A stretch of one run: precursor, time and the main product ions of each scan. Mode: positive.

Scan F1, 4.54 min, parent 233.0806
97.1002 ... 12.59 | 125.0989 ... 8.84 | 128.9522 ... 7.65 | 128.9834 ... 10.38 | 134.9182 ... 7.14 | 147.0303 ... 10.03 | 148.9672 ... 6.12 | 157.0767 ... 13.94 | 163.0276 ... 10.71 | 164.9841 ... 7.31 | 167.8553 ... 6.46 | 198.8531 ... 7.48 | 207.0578 ... 11.22 | 214.9116 ... 5.78 | 215.1244 ... 10.55 | 216.1036 ... 6.46 | 224.0481 ... 6.46 | 233.0778 ... 100.00

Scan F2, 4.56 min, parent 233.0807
117.9605 ... 8.22 | 125.9908 ... 9.05 | 128.9522 ... 12.34 | 131.0056 ... 9.87 | 135.0939 ... 8.88 | 144.0484 ... 10.20 | 150.0744 ... 7.89 | 157.0733 ... 11.18 | 160.9884 ... 8.39 | 165.0105 ... 9.38 | 165.9526 ... 8.72 | 173.9876 ... 8.06 | 175.0761 ... 8.88 | 181.9161 ... 9.38 | 201.9973 ... 8.06 | 209.0355 ... 8.06 | 231.1274 ... 8.06 | 233.0785 ... 100.00

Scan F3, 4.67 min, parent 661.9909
129.0992 ... 12.77 | 293.8577 ... 10.38 | 338.2653 ... 12.77 | 402.9041 ... 13.38 | 457.9897 ... 11.18 | 460.4548 ... 12.77 | 479.0184 ... 10.78 | 490.8952 ... 9.98 | 496.8659 ... 13.17 | 498.9087 ... 10.58 | 535.9748 ... 9.78 | 562.5021 ... 11.98 | 570.0415 ... 13.57 | 582.9670 ... 10.18 | 602.0042 ... 10.98 | 622.0072 ... 10.18 | 659.9809 ... 100.00 | 661.9814 ... 9.58

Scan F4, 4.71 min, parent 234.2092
100.9900 ... 78.60 | 125.9864 ... 67.15 | 128.9871 ... 75.72 | 133.0799 ... 62.86 | 139.0198 ... 74.32 | 149.1082 ... 87.18 | 159.1053 ... 70.03 | 166.9773 ... 74.32 | 173.9457 ... 62.86 | 174.9893 ... 100.00 | 180.0297 ... 85.74 | 186.1819 ... 89.98 | 191.0233 ... 70.03 | 192.9425 ... 65.74 | 196.0288 ... 94.31 | 200.0533 ... 71.43 | 202.1078 ... 72.88 | 216.1856 ... 62.86

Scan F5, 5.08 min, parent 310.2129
101.9482 ... 10.87 | 123.0395 ... 7.39 | 131.0011 ... 14.93 | 137.9985 ... 7.68 | 173.0439 ... 7.97 | 175.0261 ... 7.82 | 181.0806 ... 15.80 | 193.0116 ... 8.40 | 202.8752 ... 8.12 | 243.0841 ... 7.54 | 250.1782 ... 100.00 | 251.1792 ... 8.55 | 252.1941 ... 7.24 | 253.1069 ... 9.86 | 268.1333 ... 7.82 | 268.9649 ... 7.10 | 269.0792 ... 8.12 | 290.2152 ... 8.84

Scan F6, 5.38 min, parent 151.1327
91.0533 ... 3.16 | 93.0717 ... 3.45 | 99.0594 ... 2.93 | 118.0634 ... 5.21 | 120.0802 ... 19.49 | 121.0827 ... 3.57 | 122.0944 ... 5.97 | 130.0599 ... 3.80 | 132.0021 ... 3.45 | 132.0796 ... 3.63 | 134.0956 ... 42.56 | 134.9449 ... 5.79 | 135.1039 ... 100.00 | 136.1068 ... 15.34 | 146.0235 ... 3.45 | 149.0621 ... 3.04 | 149.0937 ... 3.28 | 151.1310 ... 19.09

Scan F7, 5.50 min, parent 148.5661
100.0741 ... 3.71 | 102.9918 ... 5.80 | 106.0016 ... 4.51 | 107.0091 ... 3.95 | 107.0853 ... 4.35 | 117.0674 ... 4.43 | 120.0802 ... 7.73 | 121.0871 ... 3.87 | 122.0944 ... 3.46 | 123.1124 ... 4.27 | 124.0145 ... 15.15 | 132.0028 ... 8.38 | 134.0965 ... 29.17 | 134.8651 ... 3.95 | 135.1043 ... 100.00 | 136.1063 ... 4.11 | 136.9952 ... 3.46 | 138.0955 ... 4.59

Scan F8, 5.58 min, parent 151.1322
94.0824 ... 3.60 | 107.0751 ... 4.00 | 108.0781 ... 5.70 | 109.1110 ... 3.47 | 116.9296 ... 3.87 | 117.0674 ... 4.26 | 118.0297 ... 4.00 | 120.0820 ... 8.78 | 121.0877 ... 3.67 | 132.0007 ... 3.54 | 133.0891 ... 3.60 | 134.0964 ... 38.51 | 134.9445 ... 3.41 | 135.1043 ... 100.00 | 136.1075 ... 21.23 | 140.0566 ... 3.34 | 148.1143 ... 7.21 | 151.1307 ... 9.43

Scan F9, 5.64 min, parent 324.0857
120.9951 ... 12.40 | 157.0086 ... 15.49 | 157.0976 ... 100.00 | 158.1046 ... 22.73 | 194.0030 ... 11.78 | 194.9742 ... 16.74 | 214.9876 ... 14.88 | 221.0053 ... 14.26 | 234.8732 ... 12.81 | 237.0117 ... 17.57 | 240.9326 ... 13.22 | 252.9471 ... 11.16 | 254.9260 ... 13.01 | 257.1424 ... 10.13 | 265.9610 ... 13.22 | 281.1503 ... 10.95 | 295.0189 ... 10.53 | 299.1248 ... 12.60

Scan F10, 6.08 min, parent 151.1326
88.9707 ... 5.31 | 104.0123 ... 3.65 | 108.0865 ... 4.67 | 110.0088 ... 4.20 | 110.9748 ... 4.20 | 118.0601 ... 3.33 | 120.0812 ... 5.78 | 128.0185 ... 5.15 | 132.0077 ... 4.20 | 132.0763 ... 3.25 | 134.0959 ... 26.46 | 134.1266 ... 5.63 | 135.1043 ... 100.00 | 136.1079 ... 25.43 | 137.1164 ... 4.04 | 148.1039 ... 4.04 | 151.1311 ... 42.79

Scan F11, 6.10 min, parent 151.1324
97.1238 ... 4.64 | 105.9659 ... 4.09 | 106.0659 ... 7.91 | 107.0730 ... 2.59 | 118.0623 ... 2.87 | 120.0818 ... 12.49 | 121.0894 ... 4.78 | 122.0999 ... 4.64 | 125.1324 ... 2.80 | 128.0207 ... 4.03 | 134.0972 ... 56.01 | 134.9970 ... 2.59 | 135.1047 ... 100.00 | 136.1066 ... 20.33 | 137.1117 ... 3.55 | 138.0899 ... 3.69 | 148.1063 ... 3.00 | 151.1304 ... 31.47

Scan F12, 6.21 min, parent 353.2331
133.0960 ... 8.09 | 133.9630 ... 10.35 | 153.1228 ... 7.43 | 160.0758 ... 7.69 | 210.9710 ... 7.43 | 215.0169 ... 5.97 | 227.9286 ... 7.82 | 247.0034 ... 9.15 | 267.1015 ... 9.55 | 269.0141 ... 6.76 | 285.0178 ... 8.36 | 287.9247 ... 6.37 | 290.9584 ... 5.57 | 313.1077 ... 7.03 | 313.2133 ... 7.29 | 331.0136 ... 6.23 | 351.0487 ... 9.02 | 353.2289 ... 100.00

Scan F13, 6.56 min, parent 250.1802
100.9881 ... 10.23 | 106.0745 ... 12.70 | 150.1259 ... 10.61 | 157.0736 ... 9.09 | 162.9694 ... 8.52 | 174.9816 ... 11.93 | 177.0463 ... 21.02 | 186.1072 ... 12.31 | 187.0913 ... 12.70 | 188.9169 ... 6.06 | 189.0838 ... 6.06 | 200.9778 ... 8.14 | 203.2470 ... 5.11 | 207.0724 ... 6.06 | 208.1477 ... 9.09 | 216.9766 ... 12.88 | 219.1042 ... 6.63 | 250.1777 ... 100.00

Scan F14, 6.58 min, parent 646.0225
155.0919 ... 3.30 | 321.0080 ... 3.36 | 333.9858 ... 3.43 | 339.2144 ... 3.62 | 371.3580 ... 4.14 | 407.1742 ... 3.69 | 409.0759 ... 4.53 | 420.2323 ... 3.23 | 438.7332 ... 3.11 | 441.0205 ... 3.17 | 538.4663 ... 4.59 | 562.4208 ... 6.08 | 575.0184 ... 3.11 | 596.3248 ... 3.23 | 600.0484 ... 3.23 | 620.9710 ... 4.07 | 644.0099 ... 100.00 | 646.0286 ... 11.45

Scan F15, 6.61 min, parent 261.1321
110.1049 ... 11.80 | 119.0916 ... 13.66 | 137.9846 ... 12.04 | 150.9634 ... 16.89 | 165.0542 ... 13.89 | 187.9606 ... 13.66 | 196.9691 ... 15.05 | 212.9644 ... 17.36 | 218.9981 ... 10.42 | 220.1098 ... 10.42 | 220.9403 ... 11.11 | 221.9205 ... 13.43 | 221.9888 ... 14.82 | 225.0414 ... 10.42 | 240.1918 ... 12.96 | 241.0531 ... 15.28 | 241.2048 ... 11.80 | 261.1292 ... 100.00

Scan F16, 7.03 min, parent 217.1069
160.0909 ... 9.48 | 171.0731 ... 9.48 | 186.0908 ... 8.12 | 188.0697 ... 11.22 | 200.1378 ... 7.16 | 217.1053 ... 100.00

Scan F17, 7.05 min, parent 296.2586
102.0046 ... 6.37 | 145.0247 ... 6.77 | 147.9852 ... 5.85 | 156.0028 ... 6.77 | 159.1380 ... 6.98 | 163.1472 ... 6.67 | 181.0138 ... 6.16 | 190.9986 ... 6.06 | 197.1003 ... 6.26 | 202.0089 ... 6.47 | 218.9245 ... 10.58 | 226.0995 ... 5.85 | 232.9253 ... 6.16 | 239.2366 ... 6.06 | 254.9801 ... 6.98 | 265.2540 ... 5.85 | 275.2584 ... 6.26 | 296.2557 ... 100.00

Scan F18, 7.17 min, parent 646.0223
144.0366 ... 5.54 | 288.9218 ... 4.32 | 294.2094 ... 5.62 | 295.1078 ... 5.70 | 296.0761 ... 5.22 | 312.9984 ... 5.54 | 327.9358 ... 3.91 | 340.2853 ... 4.07 | 345.1966 ... 3.83 | 385.7811 ... 3.99 | 407.1739 ... 4.40 | 493.0187 ... 5.13 | 530.4512 ... 4.40 | 536.4682 ... 4.40 | 576.8903 ... 4.48 | 583.3470 ... 4.07 | 603.1477 ... 4.32 | 644.0107 ... 100.00

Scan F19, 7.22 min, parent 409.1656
156.9787 ... 18.53 | 168.9789 ... 13.84 | 184.0738 ... 14.06 | 193.1224 ... 14.73 | 200.9609 ... 16.08 | 218.9333 ... 12.50 | 230.9281 ... 13.61 | 253.1624 ... 13.17 | 264.2696 ... 12.72 | 267.9348 ... 14.73 | 274.9316 ... 14.28 | 279.9304 ... 14.51 | 289.0402 ... 12.95 | 337.2232 ... 14.73 | 341.2383 ... 12.72 | 344.1179 ... 14.51 | 365.9967 ... 13.17 | 409.1617 ... 100.00

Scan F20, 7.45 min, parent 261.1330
125.0278 ... 10.06 | 130.9307 ... 9.56 | 147.0426 ... 10.91 | 160.9887 ... 9.06 | 165.0108 ... 10.40 | 175.9702 ... 10.06 | 191.0180 ... 11.41 | 192.9649 ... 10.57 | 200.9299 ... 9.23 | 221.9770 ... 11.74 | 236.0308 ... 10.57 | 237.9641 ... 10.40 | 241.0069 ... 8.72 | 257.0213 ... 12.08 | 258.8848 ... 8.72 | 259.1603 ... 9.06 | 259.2820 ... 10.24 | 261.1296 ... 100.00

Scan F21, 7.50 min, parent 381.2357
105.0673 ... 12.22 | 125.9888 ... 13.33 | 126.9691 ... 13.78 | 147.1151 ... 11.33 | 161.1302 ... 12.45 | 167.9871 ... 11.33 | 173.1149 ... 12.67 | 176.9061 ... 13.78 | 183.0062 ... 13.11 | 199.1201 ... 13.78 | 229.9765 ... 12.00 | 253.0835 ... 14.22 | 278.1681 ... 12.45 | 312.0277 ... 13.78 | 325.9821 ... 13.78 | 331.2130 ... 14.66 | 336.1937 ... 11.78 | 381.2316 ... 100.00

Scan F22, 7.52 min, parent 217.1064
101.9484 ... 7.65 | 118.9614 ... 10.65 | 135.1219 ... 7.82 | 146.9968 ... 7.15 | 147.0137 ... 10.15 | 149.0063 ... 10.65 | 164.9469 ... 8.15 | 172.1108 ... 7.49 | 173.1044 ... 9.65 | 174.9869 ... 8.98 | 175.0659 ... 10.65 | 181.0809 ... 12.31 | 186.1290 ... 9.99 | 187.9362 ... 11.32 | 188.9169 ... 7.99 | 192.9981 ... 8.15 | 200.9864 ... 6.82 | 217.1034 ... 100.00

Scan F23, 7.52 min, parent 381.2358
163.1198 ... 10.68 | 171.0889 ... 11.99 | 185.1041 ... 9.92 | 186.1154 ... 11.61 | 188.1027 ... 10.30 | 199.1201 ... 11.80 | 214.9762 ... 11.24 | 277.1655 ... 14.61 | 289.1656 ... 10.30 | 291.9746 ... 12.55 | 298.0694 ... 12.17 | 320.0553 ... 11.24 | 331.2170 ... 21.53 | 333.1354 ... 12.73 | 348.9900 ... 10.86 | 360.0256 ... 12.36 | 365.2701 ... 10.86 | 381.2319 ... 100.00

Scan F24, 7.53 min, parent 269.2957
97.9927 ... 12.28 | 130.1588 ... 10.68 | 138.9613 ... 10.68 | 151.9358 ... 11.57 | 157.1698 ... 14.42 | 177.0067 ... 12.63 | 182.0920 ... 11.21 | 189.1249 ... 12.10 | 213.2329 ... 15.83 | 214.2269 ... 11.21 | 220.9701 ... 9.61 | 222.0067 ... 10.32 | 228.0070 ... 11.74 | 228.0611 ... 10.50 | 228.9907 ... 14.42 | 246.9598 ... 9.61 | 267.1968 ... 10.14 | 269.2945 ... 100.00

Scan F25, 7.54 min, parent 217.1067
99.0436 ... 7.35 | 100.9881 ... 8.42 | 108.0803 ... 8.96 | 120.0863 ... 7.89 | 128.9842 ... 8.42 | 131.0013 ... 7.89 | 132.0055 ... 12.72 | 137.0535 ... 11.47 | 146.9944 ... 8.06 | 156.0228 ... 8.96 | 161.1276 ... 6.45 | 169.0230 ... 15.42 | 169.1602 ... 8.42 | 171.0108 ... 9.86 | 201.1303 ... 7.53 | 201.9327 ... 9.68 | 215.0462 ... 8.25 | 217.1047 ... 100.00

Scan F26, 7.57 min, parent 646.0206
135.0063 ... 5.51 | 169.0929 ... 5.28 | 300.9003 ... 10.09 | 303.9633 ... 6.88 | 330.9667 ... 5.28 | 334.0368 ... 5.62 | 370.9018 ... 6.08 | 400.0136 ... 5.39 | 415.0306 ... 5.62 | 439.8135 ... 5.51 | 479.1959 ... 5.39 | 508.8535 ... 5.85 | 520.8561 ... 5.51 | 581.8295 ... 6.65 | 591.0006 ... 5.96 | 633.6516 ... 5.96 | 643.3622 ... 5.85 | 644.0096 ... 100.00

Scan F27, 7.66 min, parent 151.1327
93.0583 ... 2.91 | 104.0503 ... 2.19 | 105.0664 ... 2.19 | 106.0663 ... 2.23 | 107.0715 ... 5.10 | 108.0803 ... 2.70 | 116.0620 ... 2.23 | 118.0640 ... 2.57 | 120.0798 ... 9.26 | 122.0945 ... 3.77 | 132.0020 ... 2.31 | 133.0915 ... 2.66 | 134.0964 ... 43.89 | 135.1046 ... 100.00 | 136.0373 ... 2.91 | 136.1083 ... 11.96 | 137.1095 ... 4.24 | 151.1313 ... 28.33

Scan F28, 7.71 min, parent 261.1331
125.9887 ... 7.73 | 131.0491 ... 8.55 | 146.9943 ... 9.21 | 149.0160 ... 9.70 | 152.9825 ... 8.06 | 158.0728 ... 8.55 | 160.9861 ... 9.87 | 175.1448 ... 9.05 | 177.0516 ... 9.38 | 195.0021 ... 11.35 | 215.0315 ... 9.87 | 220.8753 ... 8.55 | 220.9907 ... 7.89 | 241.0007 ... 11.35 | 246.9722 ... 8.72 | 259.1039 ... 11.68 | 259.1656 ... 24.18 | 261.1317 ... 100.00

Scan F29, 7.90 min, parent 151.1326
94.0690 ... 3.49 | 106.0640 ... 5.03 | 107.0730 ... 2.74 | 108.0828 ... 2.56 | 110.9775 ... 2.28 | 112.0177 ... 2.84 | 119.0678 ... 2.33 | 120.0817 ... 11.63 | 121.0259 ... 3.07 | 128.0523 ... 3.21 | 132.0026 ... 4.28 | 133.0456 ... 2.51 | 134.0965 ... 27.87 | 135.1044 ... 100.00 | 136.1068 ... 14.98 | 137.1091 ... 2.89 | 148.1076 ... 2.70 | 151.1298 ... 22.93

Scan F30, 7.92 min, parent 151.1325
78.9227 ... 1.78 | 93.0737 ... 1.64 | 97.9907 ... 2.14 | 105.0481 ... 1.74 | 106.0638 ... 3.52 | 107.0761 ... 1.84 | 108.0810 ... 1.88 | 110.0089 ... 3.75 | 116.9341 ... 1.88 | 120.0808 ... 12.56 | 121.0862 ... 3.75 | 122.1011 ... 1.78 | 134.0971 ... 35.18 | 135.1045 ... 100.00 | 136.1083 ... 12.06 | 137.1094 ... 2.21 | 149.0671 ... 1.64 | 151.1302 ... 21.51

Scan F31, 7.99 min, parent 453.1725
213.0779 ... 12.90 | 223.0369 ... 9.87 | 231.9940 ... 12.15 | 236.9245 ... 11.19 | 257.0182 ... 13.85 | 261.9101 ... 10.63 | 268.9980 ... 11.77 | 289.1115 ... 9.48 | 359.8664 ... 9.68 | 364.8519 ... 14.04 | 369.0651 ... 10.63 | 374.8795 ... 13.10 | 381.0235 ... 10.25 | 397.2364 ... 10.63 | 407.9297 ... 11.00 | 423.9901 ... 11.38 | 425.0645 ... 12.52 | 453.1665 ... 100.00

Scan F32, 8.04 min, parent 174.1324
91.0592 ... 10.21 | 97.9908 ... 11.43 | 116.9707 ... 13.06 | 118.0710 ... 13.06 | 128.9706 ... 7.14 | 130.0691 ... 10.82 | 132.0021 ... 9.80 | 132.0842 ... 13.67 | 132.9677 ... 13.06 | 135.0226 ... 9.19 | 136.9185 ... 7.55 | 140.0757 ... 13.06 | 141.9592 ... 8.16 | 142.0659 ... 16.74 | 142.9759 ... 7.76 | 150.9734 ... 7.76 | 153.0147 ... 8.16 | 174.1305 ... 100.00

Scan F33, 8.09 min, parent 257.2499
119.0852 ... 82.28 | 140.9343 ... 67.72 | 159.1356 ... 98.39 | 166.9261 ... 62.89 | 169.9740 ... 82.28 | 173.0913 ... 66.11 | 185.9227 ... 62.89 | 190.9713 ... 95.17 | 203.1364 ... 88.72 | 203.1903 ... 100.00 | 214.0464 ... 66.11 | 217.0882 ... 98.39 | 235.0901 ... 58.06 | 237.0318 ... 46.78 | 239.2337 ... 88.72 | 240.2691 ... 75.83 | 255.1329 ... 48.39

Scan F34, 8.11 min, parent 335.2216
97.0631 ... 11.30 | 101.9524 ... 12.81 | 131.0013 ... 8.47 | 151.1445 ... 8.29 | 161.0923 ... 7.15 | 189.1230 ... 9.04 | 228.1543 ... 6.78 | 249.0912 ... 7.15 | 254.1008 ... 9.23 | 260.9384 ... 10.55 | 262.9257 ... 9.04 | 272.9259 ... 12.43 | 305.9757 ... 12.24 | 313.1855 ... 6.59 | 317.2098 ... 6.78 | 331.1407 ... 10.93 | 333.1972 ... 14.50 | 335.2180 ... 100.00

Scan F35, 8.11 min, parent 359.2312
156.9639 ... 100.00 | 158.9725 ... 77.16 | 180.0754 ... 74.75 | 188.9443 ... 67.51 | 244.9218 ... 75.93 | 278.0293 ... 78.34 | 279.0722 ... 68.70 | 283.1129 ... 73.52 | 286.9465 ... 80.75 | 292.9446 ... 80.75 | 298.9703 ... 71.11 | 313.0023 ... 73.52 | 323.3143 ... 81.98 | 338.7419 ... 98.82 | 339.1010 ... 84.39 | 340.1205 ... 63.87 | 357.1035 ... 73.52 | 357.2002 ... 78.34

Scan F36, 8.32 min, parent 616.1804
141.0690 ... 7.53 | 243.9418 ... 8.11 | 259.9203 ... 7.09 | 305.8887 ... 6.95 | 360.8299 ... 7.67 | 404.0322 ... 7.09 | 414.9295 ... 10.42 | 498.1519 ... 11.43 | 503.5122 ... 7.38 | 516.1752 ... 10.27 | 521.9789 ... 7.67 | 539.9964 ... 7.09 | 553.0278 ... 9.70 | 557.1582 ... 56.01 | 558.1638 ... 23.73 | 559.1676 ... 8.39 | 587.7253 ... 7.96 | 616.1761 ... 100.00

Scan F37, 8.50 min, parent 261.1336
97.9887 ... 7.28 | 99.0416 ... 10.06 | 136.0744 ... 9.13 | 143.9483 ... 11.77 | 143.9961 ... 7.12 | 146.0212 ... 8.98 | 166.9800 ... 8.51 | 182.0490 ... 9.91 | 191.1831 ... 9.44 | 192.9815 ... 10.22 | 193.0091 ... 7.28 | 221.1535 ... 7.89 | 224.9968 ... 7.74 | 238.9629 ... 8.83 | 250.0343 ... 9.13 | 254.9803 ... 7.43 | 259.1603 ... 9.13 | 261.1306 ... 100.00

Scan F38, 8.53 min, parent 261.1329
111.0152 ... 10.41 | 112.9887 ... 12.85 | 131.0013 ... 11.22 | 144.0773 ... 11.22 | 148.9866 ... 11.22 | 182.0839 ... 10.21 | 185.9960 ... 14.28 | 187.1132 ... 11.63 | 190.0648 ... 10.61 | 192.9677 ... 9.19 | 203.1420 ... 12.24 | 217.0910 ... 8.98 | 220.9434 ... 10.21 | 222.1813 ... 9.39 | 238.7322 ... 12.85 | 243.9821 ... 11.43 | 259.1653 ... 13.27 | 261.1295 ... 100.00

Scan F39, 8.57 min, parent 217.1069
134.0714 ... 5.84 | 142.0091 ... 11.69 | 147.9780 ... 6.65 | 152.9506 ... 7.46 | 157.1010 ... 7.46 | 165.0031 ... 6.98 | 174.0903 ... 8.28 | 176.1287 ... 8.12 | 177.0093 ... 12.83 | 195.0633 ... 12.18 | 197.1899 ... 7.14 | 215.1221 ... 8.61 | 217.1050 ... 100.00

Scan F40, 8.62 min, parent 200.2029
92.9758 ... 12.09 | 128.9516 ... 13.73 | 128.9819 ... 13.73 | 131.9347 ... 10.86 | 145.0753 ... 13.32 | 147.0741 ... 13.32 | 156.0784 ... 16.60 | 158.9650 ... 19.26 | 158.9826 ... 18.24 | 160.9509 ... 11.68 | 166.0992 ... 12.50 | 167.0650 ... 14.55 | 168.0749 ... 13.53 | 172.0952 ... 23.77 | 176.9750 ... 15.16 | 186.0883 ... 13.94 | 188.9225 ... 13.11 | 200.1990 ... 100.00

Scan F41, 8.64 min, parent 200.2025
114.0928 ... 16.97 | 115.9570 ... 9.49 | 128.9495 ... 21.72 | 133.9332 ... 8.58 | 138.9636 ... 11.50 | 140.9592 ... 10.22 | 148.9797 ... 8.39 | 157.0163 ... 8.76 | 158.9700 ... 15.15 | 159.9803 ... 8.76 | 176.9829 ... 10.58 | 177.0809 ... 10.95 | 179.0913 ... 9.85 | 181.0569 ... 8.58 | 181.0890 ... 9.49 | 186.0938 ... 13.50 | 186.1209 ... 9.31 | 200.2011 ... 100.00

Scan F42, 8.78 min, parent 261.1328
121.0456 ... 11.52 | 125.0546 ... 10.74 | 133.9838 ... 10.16 | 136.9308 ... 12.30 | 136.9743 ... 7.81 | 137.0908 ... 13.67 | 142.9996 ... 10.94 | 174.9790 ... 13.28 | 203.1477 ... 11.72 | 215.9899 ... 8.79 | 217.0705 ... 10.35 | 219.1131 ... 7.81 | 238.9567 ... 12.30 | 252.0682 ... 8.79 | 259.0770 ... 7.62 | 259.1667 ... 9.38 | 259.2778 ... 28.71 | 261.1311 ... 100.00

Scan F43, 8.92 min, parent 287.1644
100.9922 ... 10.84 | 109.0987 ... 8.70 | 115.0544 ... 9.85 | 124.1172 ... 8.70 | 136.1233 ... 8.21 | 136.9325 ... 8.70 | 145.0633 ... 9.36 | 167.0856 ... 9.36 | 183.9390 ... 8.04 | 191.1420 ... 11.16 | 199.1567 ... 9.36 | 201.0175 ... 7.88 | 224.8955 ... 8.87 | 238.0364 ... 8.04 | 257.0885 ... 8.37 | 263.1549 ... 11.33 | 285.2870 ... 9.36 | 287.1610 ... 100.00

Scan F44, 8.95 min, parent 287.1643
156.0825 ... 6.31 | 158.9373 ... 7.98 | 160.9004 ... 7.86 | 163.1473 ... 7.62 | 164.9112 ... 7.03 | 171.1305 ... 6.90 | 184.0721 ... 7.03 | 223.9741 ... 7.62 | 240.9915 ... 6.43 | 251.0581 ... 8.45 | 263.0160 ... 6.79 | 267.7461 ... 6.79 | 268.1506 ... 7.50 | 269.1911 ... 8.09 | 272.2096 ... 6.79 | 276.7796 ... 8.57 | 277.1638 ... 6.31 | 287.1618 ... 100.00

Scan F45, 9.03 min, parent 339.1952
98.0597 ... 13.54 | 119.0895 ... 13.81 | 148.0277 ... 16.41 | 204.0864 ... 100.00 | 205.0863 ... 63.04 | 206.0834 ... 26.83 | 222.1786 ... 12.76 | 229.0298 ... 17.19 | 235.1175 ... 15.62 | 242.0368 ... 13.28 | 260.0517 ... 12.50 | 262.9320 ... 13.02 | 283.0156 ... 14.06 | 285.2397 ... 14.59 | 337.1049 ... 27.61 | 337.2307 ... 14.32 | 337.2761 ... 27.34 | 339.1938 ... 62.74

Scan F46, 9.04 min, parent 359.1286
116.0523 ... 11.06 | 161.0292 ... 4.60 | 172.1147 ... 11.06 | 172.9395 ... 4.43 | 177.9399 ... 4.60 | 184.9417 ... 5.66 | 187.0081 ... 7.79 | 219.0160 ... 4.34 | 231.0311 ... 5.84 | 278.7099 ... 7.17 | 293.1967 ... 7.87 | 294.8654 ... 5.13 | 314.0066 ... 5.22 | 319.9557 ... 4.60 | 331.0139 ... 4.96 | 342.2453 ... 4.87 | 357.1482 ... 6.46 | 359.1239 ... 100.00

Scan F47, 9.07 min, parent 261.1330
104.9502 ... 17.40 | 105.0685 ... 11.86 | 144.9459 ... 8.89 | 149.0089 ... 10.67 | 188.9171 ... 9.88 | 191.0264 ... 8.30 | 203.1337 ... 10.08 | 205.0386 ... 11.66 | 219.1221 ... 12.05 | 220.9702 ... 8.89 | 222.9419 ... 14.03 | 230.0793 ... 11.86 | 237.1453 ... 8.30 | 239.0431 ... 10.08 | 257.9700 ... 10.67 | 259.1669 ... 7.31 | 259.2837 ... 10.47 | 261.1299 ... 100.00

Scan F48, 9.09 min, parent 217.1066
97.9908 ... 8.68 | 113.9597 ... 10.08 | 127.1105 ... 9.45 | 140.9627 ... 9.45 | 142.0778 ... 9.77 | 152.9433 ... 8.68 | 153.0639 ... 6.82 | 153.9566 ... 10.85 | 158.9274 ... 10.54 | 165.0748 ... 8.84 | 168.0723 ... 8.68 | 174.9901 ... 8.06 | 177.0065 ... 6.98 | 181.0516 ... 7.13 | 182.9444 ... 11.16 | 193.0020 ... 11.16 | 195.1191 ... 7.75 | 217.1039 ... 100.00

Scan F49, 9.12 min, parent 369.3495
185.9606 ... 13.00 | 193.9170 ... 14.89 | 247.2444 ... 13.71 | 250.9477 ... 14.42 | 267.0854 ... 13.24 | 269.9977 ... 13.95 | 282.2771 ... 100.00 | 283.2781 ... 55.53 | 295.0396 ... 20.32 | 304.9251 ... 15.12 | 307.9945 ... 18.44 | 317.2912 ... 14.89 | 333.2784 ... 26.23 | 346.0627 ... 13.24 | 348.3358 ... 15.83 | 350.3036 ... 14.42 | 364.2400 ... 14.65 | 366.7320 ... 13.71

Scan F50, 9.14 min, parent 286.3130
101.9504 ... 2.73 | 104.1064 ... 3.02 | 107.0895 ... 2.57 | 112.9947 ... 3.02 | 162.9440 ... 2.61 | 167.0417 ... 3.34 | 180.9532 ... 3.26 | 184.0721 ... 3.59 | 184.9957 ... 2.89 | 190.9430 ... 3.18 | 192.9593 ... 2.53 | 239.0275 ... 2.93 | 251.9954 ... 3.06 | 268.2973 ... 3.87 | 269.3016 ... 2.53 | 276.7464 ... 2.61 | 277.1493 ... 4.36 | 286.3101 ... 100.00

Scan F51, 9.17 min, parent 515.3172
104.1093 ... 50.10 | 105.1093 ... 26.20 | 146.9795 ... 79.44 | 242.9294 ... 13.10 | 313.2752 ... 30.47 | 313.8444 ... 13.10 | 314.2641 ... 18.51 | 376.0286 ... 14.22 | 393.4297 ... 19.19 | 405.0327 ... 15.58 | 415.2172 ... 14.44 | 450.7364 ... 13.77 | 452.3730 ... 15.80 | 459.2485 ... 100.00 | 460.2522 ... 15.80 | 489.3715 ... 13.32 | 496.1306 ... 16.93 | 515.3124 ... 59.81

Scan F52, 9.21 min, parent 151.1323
68.0489 ... 1.73 | 91.0553 ... 1.53 | 105.0582 ... 1.53 | 106.0663 ... 1.80 | 107.0709 ... 1.46 | 117.0653 ... 1.43 | 120.0814 ... 8.87 | 122.1011 ... 2.14 | 123.1037 ... 1.90 | 132.0034 ... 1.80 | 134.0969 ... 34.15 | 135.1045 ... 100.00 | 136.1075 ... 15.66 | 138.0911 ... 1.94 | 139.0602 ... 2.31 | 148.1091 ... 1.46 | 149.1174 ... 2.07 | 151.1315 ... 27.63

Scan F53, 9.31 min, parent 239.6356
99.9846 ... 40.53 | 102.9273 ... 41.82 | 118.9227 ... 100.00 | 121.1026 ... 37.92 | 136.9329 ... 30.05 | 143.9699 ... 30.71 | 152.1027 ... 25.49 | 154.9445 ... 37.92 | 156.9490 ... 30.05 | 165.0671 ... 26.81 | 168.9325 ... 30.71 | 170.9744 ... 65.38 | 182.1189 ... 30.05 | 196.0597 ... 26.81 | 210.9654 ... 26.81

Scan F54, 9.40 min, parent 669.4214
120.0842 ... 10.36 | 168.1059 ... 15.55 | 187.1459 ... 11.32 | 205.1611 ... 11.13 | 262.9290 ... 9.21 | 271.1764 ... 9.21 | 290.9894 ... 10.56 | 303.8837 ... 9.98 | 325.1169 ... 13.44 | 342.2086 ... 10.56 | 373.9631 ... 9.98 | 501.8077 ... 10.75 | 519.9984 ... 10.75 | 523.4259 ... 10.75 | 578.1347 ... 10.36 | 587.2961 ... 9.41 | 649.1556 ... 9.21 | 669.4186 ... 100.00

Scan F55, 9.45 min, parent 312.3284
135.0780 ... 12.88 | 172.1264 ... 12.27 | 188.0644 ... 12.48 | 192.1336 ... 11.07 | 197.0613 ... 12.07 | 217.0529 ... 10.86 | 231.1338 ... 12.48 | 240.1580 ... 12.07 | 244.1126 ... 13.68 | 249.1539 ... 11.07 | 258.1485 ... 13.48 | 260.0741 ... 12.48 | 261.1601 ... 10.66 | 269.1914 ... 11.87 | 291.2370 ... 11.67 | 294.3074 ... 11.87 | 300.2206 ... 13.88 | 312.3257 ... 100.00

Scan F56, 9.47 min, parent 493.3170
104.1066 ... 10.92 | 127.0319 ... 13.28 | 132.9859 ... 13.49 | 141.0288 ... 14.99 | 184.0739 ... 11.57 | 222.1609 ... 14.56 | 283.0124 ... 13.71 | 300.3103 ... 11.57 | 351.1795 ... 10.71 | 399.9660 ... 11.78 | 412.1409 ... 11.13 | 414.9334 ... 12.63 | 420.0163 ... 14.34 | 436.2067 ... 11.57 | 445.1344 ... 14.14 | 470.9086 ... 11.78 | 482.1386 ... 13.49 | 493.3150 ... 100.00

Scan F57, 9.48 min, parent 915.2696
134.9994 ... 9.36 | 293.2342 ... 9.67 | 294.2395 ... 100.00 | 295.2428 ... 19.35 | 296.2408 ... 9.05 | 317.1672 ... 8.73 | 345.2302 ... 8.27 | 360.9809 ... 8.11 | 384.9181 ... 8.11 | 440.8702 ... 9.20 | 496.9333 ... 9.20 | 505.7249 ... 8.89 | 535.2341 ... 7.96 | 617.1782 ... 9.20 | 620.2870 ... 8.11 | 644.0064 ... 14.66 | 687.0896 ... 8.58 | 849.8069 ... 7.96

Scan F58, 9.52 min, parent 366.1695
130.1604 ... 11.80 | 141.1068 ... 5.19 | 143.1229 ... 5.38 | 172.9604 ... 5.85 | 173.9354 ... 5.57 | 194.0096 ... 8.69 | 195.0089 ... 5.48 | 199.1792 ... 100.00 | 200.1834 ... 15.01 | 237.0156 ... 38.16 | 238.0195 ... 5.38 | 239.0074 ... 5.95 | 264.0530 ... 6.04 | 267.0627 ... 6.14 | 321.1243 ... 5.85 | 344.6647 ... 5.95 | 349.2094 ... 5.95 | 351.2295 ... 5.85

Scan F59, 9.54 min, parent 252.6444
105.0297 ... 14.32 | 118.9210 ... 21.68 | 119.9228 ... 11.45 | 133.0686 ... 10.84 | 133.9424 ... 11.04 | 136.9303 ... 100.00 | 137.0536 ... 13.50 | 138.9309 ... 12.27 | 139.0810 ... 11.45 | 148.0096 ... 12.88 | 154.9424 ... 40.89 | 170.9562 ... 10.84 | 172.9517 ... 21.47 | 174.9580 ... 12.48 | 190.9680 ... 12.88 | 191.1788 ... 12.88 | 204.9416 ... 12.48 | 205.0271 ... 16.77

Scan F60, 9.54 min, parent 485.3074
154.9449 ... 20.17 | 179.9766 ... 12.27 | 251.1275 ... 12.06 | 253.1405 ... 16.00 | 337.2126 ... 14.76 | 365.3026 ... 35.96 | 414.1798 ... 12.27 | 427.2570 ... 40.33 | 442.7025 ... 13.72 | 443.2136 ... 19.13 | 444.1022 ... 13.93 | 444.2247 ... 15.59 | 445.2676 ... 100.00 | 446.2594 ... 32.42 | 461.2335 ... 46.36 | 462.2368 ... 18.09 | 463.7755 ... 12.27 | 485.3011 ... 67.14

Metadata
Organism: Veillonella sp. 6127
Mass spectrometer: maXis
Material: biofilm extract
Title: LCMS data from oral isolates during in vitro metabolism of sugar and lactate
